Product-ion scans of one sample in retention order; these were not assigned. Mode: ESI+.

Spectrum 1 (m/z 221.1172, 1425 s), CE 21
221.1173 100
90.9767 21
115.1267 7

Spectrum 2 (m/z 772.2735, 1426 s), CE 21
203.0854 100
231.9783 22
728.9960 21
418.9927 20
485.3011 19
396.8051 18

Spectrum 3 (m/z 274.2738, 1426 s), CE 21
274.2744 100
203.0857 60
138.0017 13
98.9115 13
182.1926 12
161.8768 11
121.1121 11

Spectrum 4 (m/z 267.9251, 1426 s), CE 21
90.9766 100
190.1997 67
121.0880 57

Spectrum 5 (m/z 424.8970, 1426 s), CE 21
158.9641 100
424.8964 73
178.1555 28
384.7732 28
198.0676 26
67.0648 26

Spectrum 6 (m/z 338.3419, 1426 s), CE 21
338.3422 100
134.0961 12
194.1072 11
332.8654 11
52.9880 11
259.7793 11
52.0165 10
160.9289 10
286.9385 10
146.0313 10
97.8804 10
206.1632 9

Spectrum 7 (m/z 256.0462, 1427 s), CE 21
256.0462 100
194.0093 82
75.0869 8
192.9249 8
202.0692 6

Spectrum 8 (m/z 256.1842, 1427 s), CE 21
256.1841 100
194.0094 14
120.1205 2
98.9842 1

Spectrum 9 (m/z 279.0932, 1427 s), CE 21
149.0233 100
279.0930 59
167.0338 23
57.0698 20
93.8677 12
56.9563 10
251.0700 9

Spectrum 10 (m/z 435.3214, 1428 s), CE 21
79.9619 100
228.2044 75
351.6791 68
254.2934 67
243.0558 66
388.3665 63

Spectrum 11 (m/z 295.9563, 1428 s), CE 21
207.1854 100
125.1074 53
90.9767 36
295.9560 16
59.0159 13
70.0990 12
123.1594 12
88.0994 11

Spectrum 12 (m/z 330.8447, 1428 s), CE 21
203.0851 100
200.0379 24
73.1060 23
104.9094 22
290.9788 22
189.0258 22
164.9010 22
208.8675 21
107.8636 20
87.0938 19

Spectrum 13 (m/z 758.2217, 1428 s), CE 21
758.2217 100
299.0618 31
359.0290 17
355.0695 15
429.0880 15
415.0354 14
503.1084 12
281.0507 11
239.0950 7
149.0449 7
225.0434 6
167.0555 6
221.0848 5
341.0190 4
285.9214 3
94.9787 3
253.0167 3
635.8416 3
123.8426 2
599.0756 2
295.1039 2

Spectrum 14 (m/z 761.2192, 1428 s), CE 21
761.2202 100
203.0856 38
184.0739 29
299.0622 11
283.0496 9
300.0617 8
281.0513 8
456.4166 7
497.9505 7
278.7798 6

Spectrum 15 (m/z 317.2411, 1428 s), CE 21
203.0852 100
102.1277 49
77.8949 18
89.0355 17
150.1219 15

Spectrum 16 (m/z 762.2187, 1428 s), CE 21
762.2197 100
184.0734 41
222.1527 21
299.0609 20
460.1947 20
409.0231 19
85.1030 19

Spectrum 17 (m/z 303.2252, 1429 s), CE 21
102.1277 100
51.9540 62
88.6551 61
125.6333 55
86.5276 53
57.5942 52
84.0200 50
97.2560 49

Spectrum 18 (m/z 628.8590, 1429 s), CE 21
97.7385 100
110.1324 99
187.6606 92
165.0660 91
96.4468 89
72.9768 89

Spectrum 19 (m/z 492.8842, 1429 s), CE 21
102.1277 100
158.9641 43
492.8838 37
474.7712 21
356.9097 21
370.9838 18
288.8486 16
140.9610 16
92.9191 16
406.2672 16
295.7251 16
283.8062 15

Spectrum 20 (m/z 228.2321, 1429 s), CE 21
228.2320 100
203.0856 32
56.9057 8
135.9305 7
76.0350 7

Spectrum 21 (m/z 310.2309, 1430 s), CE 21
310.2315 100
207.1857 41
74.0894 16
90.8630 16
129.8874 15

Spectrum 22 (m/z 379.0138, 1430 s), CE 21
379.0132 100
125.8790 51
111.8889 48
182.8471 44

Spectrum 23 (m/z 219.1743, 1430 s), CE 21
219.1743 100
203.0855 30
77.9712 6
181.8013 6
90.9070 5

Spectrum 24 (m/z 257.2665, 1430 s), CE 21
257.2668 100
144.8249 8
103.0495 6
66.9397 6
76.8881 6

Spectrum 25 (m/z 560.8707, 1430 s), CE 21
203.0853 100
158.9641 26
115.8445 21
260.1766 18
251.1414 18
75.0159 18
285.8672 16

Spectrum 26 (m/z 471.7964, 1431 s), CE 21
203.0858 100
458.4136 19
111.5411 18
82.2241 18
95.3050 17
50.4053 15
53.7902 15
101.1189 14
89.2646 14

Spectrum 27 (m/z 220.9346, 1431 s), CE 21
90.9768 100
220.9351 33

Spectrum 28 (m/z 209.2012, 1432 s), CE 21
209.2012 100
129.9905 2
110.0208 2

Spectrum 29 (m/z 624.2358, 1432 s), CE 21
203.0853 100
624.2344 38
239.0953 31
434.0451 17
155.0571 17
422.7500 16
75.9154 16

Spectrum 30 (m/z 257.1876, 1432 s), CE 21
257.1876 100
203.0849 56
195.0118 11
193.1519 10
230.9032 10
78.9607 10

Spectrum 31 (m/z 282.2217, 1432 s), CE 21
282.2219 100
90.9766 49
158.8387 22
112.0776 19
127.9362 18
69.0516 18

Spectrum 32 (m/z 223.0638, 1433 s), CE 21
223.0637 100
149.0238 24
74.0809 20
196.8828 16
178.0398 15
86.0511 15
82.8700 15

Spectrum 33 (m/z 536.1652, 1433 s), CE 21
202.0776 100
536.1636 53
299.0627 26
281.0504 17
470.8347 15
389.1084 15
228.2620 15
362.8210 14
148.0260 14
89.0846 13
203.0862 13
142.8340 12

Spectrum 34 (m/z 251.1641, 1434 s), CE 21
251.1640 100
202.0781 96
223.0756 22
210.7713 18
58.9545 17
203.0831 17
127.0345 16

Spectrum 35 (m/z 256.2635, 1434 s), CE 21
256.2633 100
194.0094 11
202.0776 8
203.0833 1
120.9082 1
189.0854 1

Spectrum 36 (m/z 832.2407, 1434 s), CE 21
832.2394 100
355.0705 49
202.0777 28
299.0615 22
221.0842 14
281.0518 10
415.0362 8
429.0899 8
488.9471 7
421.3271 6
498.7862 6
360.4391 6

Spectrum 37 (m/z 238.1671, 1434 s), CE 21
238.1671 100
202.0776 35
132.0888 20
131.0855 15
60.8959 8
203.0846 8
156.8256 7
59.0546 6
125.1217 6

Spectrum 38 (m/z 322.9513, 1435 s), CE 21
202.0776 100
90.9505 22
298.8961 19
195.9243 19
298.8370 18
151.8863 18
97.1356 17
161.0270 17

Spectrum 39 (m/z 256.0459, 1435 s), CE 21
256.0459 100
194.0094 48
202.0775 29
186.1904 9
179.9373 7
131.0757 7
77.9679 6
60.9394 6

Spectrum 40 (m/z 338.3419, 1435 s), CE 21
338.3415 100
202.0778 98
203.0846 23
54.9097 12
61.9588 12
148.1580 12

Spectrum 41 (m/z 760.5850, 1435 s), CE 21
202.0778 100
299.0615 82
184.0731 79
417.0349 42
760.5843 38
360.0294 29
281.0523 28
301.0593 28
283.0489 28
149.0452 27
300.0619 27
239.0941 26
94.9952 23
357.0671 20
349.7647 20
699.9965 19
429.0874 19
165.8942 17
359.0291 17
113.9135 17

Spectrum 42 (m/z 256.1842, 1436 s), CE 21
256.1841 100
194.0094 11
63.0500 1

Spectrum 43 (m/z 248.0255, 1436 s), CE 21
248.0259 100
174.9730 24
104.7138 20
107.6187 18
59.5716 17
63.5351 16
87.6586 16
87.4796 15
161.2662 15

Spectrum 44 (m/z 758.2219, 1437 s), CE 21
758.2217 100
299.0616 31
355.0701 14
429.0883 12
281.0501 11
415.0357 11
359.0288 11
503.1070 9
225.0430 6
239.0951 5
149.0448 5
341.0179 4
167.0555 4
221.0846 3
450.9975 2

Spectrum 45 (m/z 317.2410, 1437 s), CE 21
102.1279 100
289.2013 28
59.9692 27

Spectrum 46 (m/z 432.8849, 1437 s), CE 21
71.1894 100
50.6993 97
432.8860 91
59.6147 90
166.3659 87
93.6973 84
145.9146 83
60.0950 82
59.7578 80
77.2370 76
60.0698 75

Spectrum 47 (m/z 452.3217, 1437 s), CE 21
181.4741 100
129.8371 98
205.7244 94
129.1661 92
57.7501 78

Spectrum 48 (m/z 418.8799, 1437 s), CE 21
71.0855 100
95.0607 87
246.2912 82
282.9047 75
54.0310 74
213.2257 68

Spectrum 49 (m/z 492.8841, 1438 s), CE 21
203.0851 100
102.1276 72
158.9642 28
293.7056 10
62.0641 10
113.0714 9

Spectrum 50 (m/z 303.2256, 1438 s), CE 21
102.1280 100
299.7995 56
101.9635 49
114.8986 44
127.1380 43

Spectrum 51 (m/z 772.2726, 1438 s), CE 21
203.0852 100
772.2735 29
295.1046 19
370.3808 18
240.9191 18
321.7416 17
563.8901 17
438.8275 17
217.2104 16
355.6996 16
464.5548 15

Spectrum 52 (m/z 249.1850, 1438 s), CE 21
249.1838 100
82.0573 23
121.1396 23
246.2050 22

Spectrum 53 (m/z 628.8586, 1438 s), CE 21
298.0605 100
344.6805 89
492.8793 88
72.2279 86
299.4145 79
199.4236 79

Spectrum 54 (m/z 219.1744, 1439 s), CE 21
219.1743 100
137.9290 7
54.9702 6
123.0523 6
110.9199 6
75.9453 6

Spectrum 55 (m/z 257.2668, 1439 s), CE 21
257.2668 100
203.0853 37
141.0106 8
161.8603 8
237.1821 6

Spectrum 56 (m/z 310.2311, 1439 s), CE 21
310.2314 100
207.1855 37
118.9585 15
125.1076 14
85.0338 13
214.0730 12

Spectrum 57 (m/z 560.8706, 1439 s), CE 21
158.9637 100
380.4154 58
326.1729 55
288.9217 53
156.9733 52
191.2391 50
218.1448 50

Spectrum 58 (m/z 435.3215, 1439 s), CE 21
262.2929 100
319.0430 99
244.0125 97
94.0330 88
138.0669 85
157.1035 84
80.9442 83
418.8257 79

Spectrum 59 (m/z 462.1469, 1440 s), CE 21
166.0525 100
144.9153 97
446.1196 91
343.8776 86
320.2557 84
60.9178 81
185.8265 78
159.8279 78

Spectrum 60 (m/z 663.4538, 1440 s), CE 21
203.0850 100
551.3280 62
663.4553 54
495.2656 49
80.0036 24
514.0200 20
607.3903 20

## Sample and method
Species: Homo sapiens; human cytomegalovirus
MS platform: Thermo Orbitrap Exploris 240
Study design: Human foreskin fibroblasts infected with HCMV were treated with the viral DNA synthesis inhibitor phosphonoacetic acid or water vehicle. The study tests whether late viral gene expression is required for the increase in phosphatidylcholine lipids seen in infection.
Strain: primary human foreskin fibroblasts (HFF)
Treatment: HCMV infection with vehicle (water)
Material: cultured primary fibroblast cells
Time: 72 hours post infection
Method: positive mode, reversed phase C18
Data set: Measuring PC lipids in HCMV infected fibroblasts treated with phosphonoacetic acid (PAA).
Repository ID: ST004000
